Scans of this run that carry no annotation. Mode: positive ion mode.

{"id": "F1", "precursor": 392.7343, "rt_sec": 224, "mz_values": [114.094, 119.049, 147.044, 149.025, 161.132, 175.039, 176.041, 179.072, 207.065, 208.068, 255.210, 273.220, 274.224, 369.118], "intensity_values": [30, 45, 177, 25, 112, 443, 48, 26, 1000, 110, 78, 105, 35, 41]}

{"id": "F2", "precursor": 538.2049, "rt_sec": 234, "mz_values": [123.119, 133.101, 137.096, 145.028, 149.094, 153.090, 173.133, 177.054, 178.058, 189.127, 215.142, 275.200, 293.211, 379.244], "intensity_values": [139, 82, 99, 190, 78, 80, 105, 1000, 114, 119, 85, 216, 243, 96]}

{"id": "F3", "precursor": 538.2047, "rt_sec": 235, "mz_values": [111.080, 125.096, 145.028, 167.108, 177.055, 178.057, 189.127, 192.076, 193.088, 209.079, 215.138, 219.141, 275.200, 293.209], "intensity_values": [30, 35, 193, 27, 1000, 179, 47, 28, 38, 42, 29, 39, 96, 108]}

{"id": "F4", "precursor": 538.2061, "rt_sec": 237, "mz_values": [125.102, 145.028, 147.117, 151.073, 173.132, 177.055, 178.059, 191.143, 201.125, 217.156, 219.137, 257.189, 275.199, 293.208], "intensity_values": [69, 250, 62, 71, 85, 1000, 82, 68, 75, 84, 84, 95, 233, 105]}

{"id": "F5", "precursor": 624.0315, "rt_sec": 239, "mz_values": [207.065, 331.953, 393.968, 413.975, 416.350, 455.985, 475.993, 477.988, 540.005, 541.009, 558.015, 622.029, 624.034], "intensity_values": [35, 24, 36, 32, 21, 36, 35, 56, 131, 23, 54, 1000, 30]}

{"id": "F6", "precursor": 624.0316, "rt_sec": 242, "mz_values": [331.953, 351.958, 393.968, 413.975, 415.971, 455.985, 475.993, 477.988, 540.004, 558.014, 622.029, 624.031], "intensity_values": [28, 24, 40, 32, 30, 30, 43, 64, 141, 56, 1000, 32]}

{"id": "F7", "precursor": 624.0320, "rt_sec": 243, "mz_values": [393.970, 413.976, 415.972, 455.987, 475.992, 477.988, 540.005, 558.015, 622.028, 624.033], "intensity_values": [38, 38, 23, 31, 37, 52, 137, 40, 1000, 28]}

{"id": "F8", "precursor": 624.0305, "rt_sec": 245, "mz_values": [393.971, 413.974, 415.971, 455.985, 475.992, 477.987, 540.005, 541.008, 558.014, 622.028, 624.030], "intensity_values": [37, 28, 22, 41, 33, 52, 119, 21, 51, 1000, 26]}

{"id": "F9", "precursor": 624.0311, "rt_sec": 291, "mz_values": [331.953, 393.969, 413.974, 415.972, 455.987, 475.991, 477.988, 540.004, 558.015, 622.029], "intensity_values": [29, 47, 28, 23, 38, 41, 46, 153, 51, 1000]}

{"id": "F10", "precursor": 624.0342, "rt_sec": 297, "mz_values": [331.953, 393.970, 413.976, 415.973, 455.986, 475.992, 477.990, 540.005, 541.006, 558.016, 622.029, 624.033], "intensity_values": [23, 35, 22, 22, 31, 41, 62, 139, 24, 38, 1000, 28]}

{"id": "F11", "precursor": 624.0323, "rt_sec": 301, "mz_values": [393.969, 413.975, 415.973, 455.986, 475.993, 477.990, 540.005, 541.008, 558.015, 622.029, 624.032], "intensity_values": [25, 23, 23, 28, 27, 50, 151, 26, 44, 1000, 22]}

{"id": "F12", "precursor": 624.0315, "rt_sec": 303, "mz_values": [331.953, 351.959, 393.969, 413.976, 415.973, 455.987, 475.992, 477.988, 540.005, 541.009, 558.016, 622.029, 624.032], "intensity_values": [33, 22, 41, 28, 22, 32, 39, 58, 169, 22, 68, 1000, 26]}

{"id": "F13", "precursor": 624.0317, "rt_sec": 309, "mz_values": [331.953, 393.970, 413.973, 415.973, 455.985, 475.995, 477.989, 540.004, 558.016, 622.029, 624.030], "intensity_values": [21, 38, 31, 24, 24, 32, 56, 128, 47, 1000, 36]}

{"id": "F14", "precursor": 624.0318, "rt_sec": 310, "mz_values": [331.953, 393.969, 413.977, 415.971, 455.987, 475.992, 477.989, 540.004, 541.007, 558.014, 622.028, 624.030], "intensity_values": [29, 56, 21, 24, 32, 22, 56, 143, 22, 48, 1000, 25]}

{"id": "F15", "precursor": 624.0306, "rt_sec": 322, "mz_values": [331.953, 393.970, 413.978, 415.973, 455.988, 475.993, 477.989, 540.005, 541.010, 558.015, 622.029, 624.032], "intensity_values": [31, 38, 31, 22, 35, 41, 99, 162, 22, 52, 1000, 32]}

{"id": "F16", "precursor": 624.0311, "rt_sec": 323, "mz_values": [289.941, 331.953, 393.969, 413.977, 415.976, 455.986, 475.991, 477.989, 540.005, 558.015, 622.029], "intensity_values": [23, 33, 49, 28, 21, 30, 39, 60, 144, 59, 1000]}

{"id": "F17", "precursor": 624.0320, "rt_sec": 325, "mz_values": [331.954, 393.971, 413.975, 415.972, 455.984, 475.992, 477.989, 540.005, 541.006, 558.014, 622.029, 624.033], "intensity_values": [23, 39, 32, 22, 34, 35, 67, 151, 24, 57, 1000, 21]}

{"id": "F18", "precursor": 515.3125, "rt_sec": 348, "mz_values": [104.107, 105.111, 146.982, 203.051, 240.099, 313.274, 334.961, 415.224, 449.197, 459.248, 460.250, 478.326, 479.331, 515.308], "intensity_values": [436, 45, 164, 26, 26, 192, 33, 31, 52, 1000, 96, 56, 77, 71]}

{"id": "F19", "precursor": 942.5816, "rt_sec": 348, "mz_values": [104.108, 184.073, 185.077, 186.076, 258.109, 313.275, 459.247, 478.330, 496.337, 497.345, 498.341, 681.341, 682.344, 779.455], "intensity_values": [335, 1000, 45, 46, 43, 45, 43, 67, 575, 215, 46, 35, 53, 39]}

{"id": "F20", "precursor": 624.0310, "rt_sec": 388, "mz_values": [331.955, 393.969, 413.976, 415.972, 455.986, 475.992, 477.987, 540.006, 541.009, 558.015, 622.029], "intensity_values": [23, 47, 25, 24, 36, 32, 62, 123, 21, 56, 1000]}

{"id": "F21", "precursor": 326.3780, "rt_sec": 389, "mz_values": [186.222, 326.378], "intensity_values": [135, 1000]}

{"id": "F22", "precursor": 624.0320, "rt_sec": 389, "mz_values": [331.952, 393.969, 413.979, 415.973, 455.987, 475.993, 477.988, 540.005, 541.005, 558.016, 622.029, 624.032], "intensity_values": [29, 51, 26, 21, 49, 46, 68, 149, 21, 51, 1000, 36]}

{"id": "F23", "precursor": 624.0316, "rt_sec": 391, "mz_values": [289.942, 331.954, 351.957, 393.968, 413.978, 415.972, 455.987, 475.993, 477.988, 540.005, 558.016, 622.029], "intensity_values": [24, 23, 27, 42, 37, 35, 38, 45, 60, 155, 60, 1000]}

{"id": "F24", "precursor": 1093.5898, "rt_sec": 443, "mz_values": [127.040, 307.229, 308.233, 347.099, 509.146, 527.156, 815.366, 816.368, 843.397, 844.400, 931.553, 1093.588], "intensity_values": [60, 70, 56, 96, 69, 58, 248, 116, 171, 66, 70, 1000]}

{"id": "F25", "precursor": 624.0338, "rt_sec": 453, "mz_values": [331.953, 333.948, 351.962, 393.971, 413.976, 455.985, 475.993, 477.989, 540.004, 541.008, 558.015, 622.030, 624.031], "intensity_values": [31, 20, 24, 39, 32, 52, 46, 63, 182, 27, 56, 1000, 28]}

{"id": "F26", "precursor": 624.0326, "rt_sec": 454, "mz_values": [351.957, 393.969, 413.978, 415.970, 455.986, 475.992, 477.988, 540.006, 541.006, 558.015, 622.029], "intensity_values": [24, 36, 24, 22, 34, 35, 59, 144, 26, 57, 1000]}

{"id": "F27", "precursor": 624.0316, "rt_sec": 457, "mz_values": [331.951, 393.970, 413.975, 415.972, 455.984, 475.991, 477.989, 540.005, 558.013, 622.029, 624.035], "intensity_values": [21, 52, 20, 36, 32, 29, 85, 136, 52, 1000, 23]}

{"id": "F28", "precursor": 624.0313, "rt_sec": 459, "mz_values": [351.959, 393.970, 413.979, 415.970, 455.987, 475.992, 477.989, 540.006, 558.016, 622.029, 624.031], "intensity_values": [25, 36, 28, 25, 26, 52, 62, 138, 59, 1000, 46]}

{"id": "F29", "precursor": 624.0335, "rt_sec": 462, "mz_values": [393.969, 413.976, 415.970, 455.985, 475.991, 477.988, 540.005, 541.007, 558.017, 621.270, 622.029, 624.032], "intensity_values": [35, 28, 20, 35, 33, 55, 146, 20, 48, 31, 1000, 25]}

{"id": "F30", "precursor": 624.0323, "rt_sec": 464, "mz_values": [331.951, 393.970, 413.977, 415.971, 455.988, 475.993, 477.987, 540.005, 558.016, 622.029, 624.034], "intensity_values": [20, 57, 26, 20, 33, 41, 54, 125, 69, 1000, 21]}

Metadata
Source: Solanum lycopersicum
MS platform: maXis
Method: maXis QTOF, C18, positive mode
Material: wilted petiole
Dataset: 3D Nightshade MaXis
